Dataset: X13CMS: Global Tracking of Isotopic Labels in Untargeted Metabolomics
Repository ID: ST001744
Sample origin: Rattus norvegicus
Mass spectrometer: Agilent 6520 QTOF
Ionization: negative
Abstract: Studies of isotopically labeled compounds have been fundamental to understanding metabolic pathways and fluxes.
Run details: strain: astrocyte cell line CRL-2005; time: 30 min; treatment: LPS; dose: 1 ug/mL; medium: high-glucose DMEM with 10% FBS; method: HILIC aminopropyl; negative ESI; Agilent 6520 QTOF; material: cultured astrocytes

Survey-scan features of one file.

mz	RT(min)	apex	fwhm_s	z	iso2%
1084.030	15.52	1.1e4	95	-	-
838.018	15.52	1.1e4	154	-	-
1236.013	15.52	6.5e3	115	-	-
797.522	15.52	4.7e3	34	-	-
1014.018	15.52	4.4e3	118	-	-
1387.986	15.52	3.7e3	134	-	-
1318.514	15.52	3.5e3	82	2	-
1330.531	15.52	2.8e3	43	-	-
1539.991	15.52	2.6e3	27	-	-
1150.001	15.52	2.6e3	12	-	-
909.015	15.54	7.9e3	129	-	-
921.021	15.54	4.9e3	129	-	-
1318.007	15.54	4.7e3	130	1	-
1236.516	15.54	4.5e3	96	-	-
1305.987	15.54	4.5e3	152	-	-
718.038	15.54	3.1e3	107	-	-
727.004	15.54	2.8e3	25	-	-
1459.986	15.54	2.7e3	41	-	-
1473.004	15.54	2.3e3	13	-	-
920.532	15.55	8.2e3	95	-	-
1073.014	15.55	7.4e3	114	-	-
1084.533	15.55	7.1e3	89	-	-
1055.011	15.55	4.2e3	105	-	-
1219.005	15.55	4.0e3	96	-	-
1417.980	15.55	3.4e3	130	-	-
1156.019	15.55	3.0e3	59	-	-
828.032	15.55	2.5e3	28	-	-
1257.987	15.57	3.4e3	101	-	-
1483.001	15.57	2.6e3	39	-	-
891.515	15.57	2.5e3	15	-	-
1195.010	15.59	7.3e3	107	-	-
1223.991	15.59	5.7e3	145	-	-
1253.980	15.59	4.9e3	159	-	-
1372.015	15.59	3.1e3	81	-	-
1403.003	15.59	2.8e3	21	-	-
1359.532	15.59	2.5e3	6	-	-
1289.029	15.60	7.2e3	98	-	-
1102.503	15.60	4.7e3	138	2	-
1207.533	15.60	4.5e3	97	-	-
827.516	15.60	3.4e3	43	-	-
